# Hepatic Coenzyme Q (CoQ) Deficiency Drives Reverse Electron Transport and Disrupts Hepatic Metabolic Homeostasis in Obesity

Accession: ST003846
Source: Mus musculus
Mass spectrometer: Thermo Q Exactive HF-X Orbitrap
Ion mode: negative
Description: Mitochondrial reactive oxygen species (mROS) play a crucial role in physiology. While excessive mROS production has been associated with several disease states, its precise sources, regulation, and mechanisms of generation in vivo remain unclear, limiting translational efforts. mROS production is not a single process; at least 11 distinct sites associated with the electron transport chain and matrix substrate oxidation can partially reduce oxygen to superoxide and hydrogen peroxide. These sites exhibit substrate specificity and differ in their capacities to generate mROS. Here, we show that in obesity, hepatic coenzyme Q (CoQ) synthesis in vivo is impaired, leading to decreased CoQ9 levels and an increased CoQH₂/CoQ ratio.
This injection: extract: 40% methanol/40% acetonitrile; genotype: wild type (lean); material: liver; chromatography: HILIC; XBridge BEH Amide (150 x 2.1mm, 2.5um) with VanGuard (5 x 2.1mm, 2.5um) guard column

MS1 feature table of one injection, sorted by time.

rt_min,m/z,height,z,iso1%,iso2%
1.43,216.887,1.6e4,-,-,-
1.43,195.051,1.5e4,-,-,-
1.43,712.494,1.5e4,-,-,-
1.45,80.965,8.3e4,-,-,-
1.45,129.056,7.6e4,-,-,-
1.45,221.038,4.0e4,-,-,-
1.45,132.841,2.3e4,-,-,-
1.45,241.968,2.1e4,-,-,-
1.45,130.944,2.0e4,-,-,-
1.45,159.066,1.9e4,-,-,-
1.45,139.040,1.5e4,-,-,-
1.47,137.927,1.7e5,-,-,-
1.47,256.996,1.0e5,-,-,-
1.47,412.117,6.2e4,1,31,35
1.47,224.804,6.0e4,-,-,-
1.47,239.970,4.0e4,-,-,-
1.47,216.946,3.5e4,-,-,-
1.47,140.987,3.5e4,-,-,-
1.47,75.009,3.4e4,-,-,-
1.47,283.029,3.2e4,-,-,-
1.47,232.979,3.1e4,-,-,-
1.47,226.801,2.7e4,-,-,-
1.47,200.129,2.5e4,-,-,-
1.47,185.118,2.5e4,-,-,-
1.47,138.020,2.4e4,-,-,-
1.47,124.992,1.9e4,-,-,-
1.47,166.984,1.9e4,-,-,-
1.47,140.956,1.7e4,-,-,-
1.47,167.072,1.6e4,-,-,-
1.47,158.876,1.6e4,-,-,-
1.49,159.887,1.8e5,-,-,-
1.49,223.020,1.7e5,-,-,-
1.49,246.805,1.4e5,-,-,-
1.49,244.807,1.3e5,-,-,-
1.49,160.908,1.3e5,-,-,-
1.49,381.009,1.2e5,1,13,-
1.49,114.920,1.2e5,-,-,-
1.49,137.918,9.1e4,-,-,-
1.49,189.008,8.6e4,-,-,-
1.49,115.040,6.5e4,-,-,-
1.49,116.918,5.9e4,-,-,-
1.49,161.885,5.4e4,-,-,-
1.49,255.771,4.2e4,-,-,-
1.49,173.958,4.0e4,-,-,-
1.49,143.071,3.6e4,-,-,-
1.49,253.773,3.5e4,-,-,-
1.49,183.913,3.4e4,-,-,-
1.49,706.637,3.1e4,-,-,-
1.49,398.101,3.0e4,-,-,-
1.49,117.056,2.9e4,-,-,-
1.49,139.915,2.8e4,-,-,-
1.49,248.848,2.7e4,-,-,-
1.49,463.012,2.5e4,-,-,-
1.49,703.553,2.3e4,-,-,-
1.49,155.108,2.2e4,-,-,-
1.49,257.768,2.2e4,-,-,-
1.49,204.968,2.1e4,-,-,-
1.49,161.865,2.1e4,-,-,-
1.49,421.002,2.0e4,-,-,-
1.49,141.913,1.8e4,-,-,-
1.49,100.904,1.6e4,-,-,-
1.49,186.923,1.6e4,-,-,-
1.51,141.047,4.9e4,-,-,-
1.51,139.916,2.9e4,-,-,-
1.54,161.884,3.0e4,-,-,-
1.54,108.996,2.4e4,-,-,-
1.56,232.764,1.5e5,-,-,-
1.56,234.762,1.1e5,-,-,-
1.56,236.759,3.5e4,-,-,-
1.62,268.851,5.0e4,-,-,-
1.62,270.850,3.9e4,-,-,-
1.64,201.822,8.1e4,-,-,-
1.64,199.824,6.1e4,-,-,-
1.64,203.820,2.4e4,-,-,-
1.68,202.860,1.3e5,-,-,-
1.68,894.618,1.7e4,-,-,-
1.71,216.924,2.3e4,-,-,-
1.73,352.213,2.0e4,-,-,-
1.73,312.731,1.5e4,-,-,-
1.75,269.890,1.8e5,1,6,95
1.75,76.970,1.2e5,-,-,-
1.75,137.072,2.8e4,-,-,-
1.75,205.160,2.5e4,-,-,-
1.75,149.072,1.5e4,-,-,-
1.77,417.322,5.7e4,1,24,-
1.77,238.878,2.5e4,-,-,-
1.77,236.879,2.3e4,-,-,-
1.79,245.845,1.7e5,-,-,-
1.79,176.984,8.3e4,-,-,-
1.79,123.057,8.3e4,-,-,-
1.79,181.010,7.9e4,-,-,-
1.79,163.088,2.7e4,-,-,-
1.79,127.999,1.5e4,-,-,-
1.82,149.109,1.5e5,-,-,-
1.82,241.217,6.2e4,-,-,-
1.82,135.093,4.9e4,-,-,-
1.82,337.237,3.5e4,-,-,-
1.82,204.970,3.2e4,-,-,-
1.82,196.025,2.7e4,-,-,-
1.82,221.105,1.6e4,-,-,-
1.84,814.562,1.5e5,1,43,-
1.84,205.036,1.5e5,-,-,-
1.84,892.610,1.5e5,1,55,-
1.84,129.056,1.4e5,-,-,-
1.84,838.564,1.2e5,-,-,-
1.84,297.244,1.2e5,-,-,-
1.84,265.075,1.1e5,-,-,-
1.84,185.155,9.9e4,-,-,-
1.84,237.186,9.0e4,-,-,-
1.84,736.494,8.7e4,-,-,-
1.84,267.091,7.2e4,-,-,-
1.84,890.595,6.3e4,-,-,-
1.84,177.041,6.3e4,-,-,-
1.84,95.025,6.2e4,-,-,-
1.84,269.212,5.7e4,-,-,-
1.84,173.118,5.5e4,-,-,-
1.84,221.038,5.4e4,-,-,-
1.84,299.259,5.1e4,-,-,-
1.84,155.108,4.5e4,-,-,-
1.84,169.124,4.4e4,-,-,-
1.84,221.155,4.4e4,-,-,-
1.84,271.228,3.8e4,-,-,-
1.84,169.087,3.5e4,-,-,-
1.84,213.186,3.4e4,-,-,-
1.84,219.176,3.1e4,-,-,-
1.84,185.119,2.8e4,-,-,-
1.84,215.015,2.3e4,-,-,-
1.84,830.593,2.2e4,-,-,-
1.84,269.176,2.2e4,-,-,-
1.84,201.113,2.0e4,-,-,-
1.86,742.541,1.6e5,1,44,13
1.86,398.101,1.5e5,-,-,-
1.86,740.526,1.5e5,1,44,-
1.86,213.113,1.3e5,-,-,-
1.86,145.087,1.2e5,-,-,-
1.86,129.092,1.1e5,-,-,-
1.86,200.129,9.5e4,-,-,-
1.86,909.553,7.2e4,-,-,-
1.86,761.584,6.1e4,-,-,-
1.86,121.041,6.0e4,-,-,-
1.86,331.192,6.0e4,-,-,-
1.86,792.577,3.7e4,1,58,-
1.86,175.098,2.9e4,-,-,-
1.86,747.519,2.8e4,-,-,-
1.86,159.103,2.6e4,-,-,-
1.86,722.514,2.6e4,-,-,-
1.86,351.219,2.1e4,-,-,-
1.86,349.202,2.0e4,-,-,-
1.86,212.835,1.9e4,-,-,-
1.88,134.047,9.9e4,-,-,-
1.88,335.223,7.7e4,-,-,-
1.88,214.833,2.3e4,-,-,-
1.88,94.975,2.0e4,-,-,-
1.90,182.955,1.7e5,-,-,-
1.90,269.746,1.3e5,-,-,-
1.90,265.750,9.4e4,-,-,-
1.90,361.202,7.5e4,-,-,-
1.90,227.794,7.3e4,-,-,-
1.90,333.207,6.7e4,1,22,-
1.90,242.176,6.2e4,-,-,-
1.90,186.114,5.4e4,-,-,-
1.90,138.965,5.3e4,-,-,-
1.90,92.977,4.3e4,-,-,-
1.90,271.744,3.8e4,-,-,-
1.90,165.056,2.6e4,-,-,-
1.90,314.729,1.9e4,-,-,-
1.90,159.030,1.8e4,-,-,-
1.90,310.733,1.7e4,-,-,-
1.92,136.967,1.4e5,-,-,-
1.92,114.902,7.7e4,-,-,-
1.92,493.245,4.4e4,-,-,-
1.94,171.103,1.8e5,1,10,-
1.94,114.921,1.5e5,-,-,-
1.94,137.918,9.0e4,-,-,-
1.94,619.289,8.9e4,-,-,-
1.94,105.955,8.1e4,-,-,-
1.94,98.907,5.4e4,-,-,-
1.94,214.918,2.9e4,-,-,-
1.94,672.274,1.6e4,-,-,-
1.97,159.887,1.8e5,-,-,-
1.97,149.945,1.6e5,-,-,-
1.97,125.036,1.6e5,-,-,-
1.97,301.104,1.4e5,-,-,-
1.97,151.051,1.1e5,-,-,-
1.97,276.714,7.7e4,-,-,-
1.97,596.288,7.1e4,1,30,-
1.97,180.034,6.3e4,-,-,-
1.97,161.885,5.7e4,-,-,-
1.97,189.004,5.3e4,-,-,-
1.97,117.019,5.0e4,-,-,-
1.97,139.916,3.6e4,-,-,-
1.97,163.882,2.4e4,-,-,-
1.97,536.266,2.3e4,-,-,-
1.97,100.905,2.2e4,-,-,-
1.97,120.017,1.8e4,-,-,-
1.99,76.970,1.4e5,-,-,-
1.99,500.269,7.3e4,-,-,-
1.99,278.712,7.3e4,-,-,-
1.99,142.999,6.0e4,-,-,-
1.99,144.854,4.7e4,-,-,-
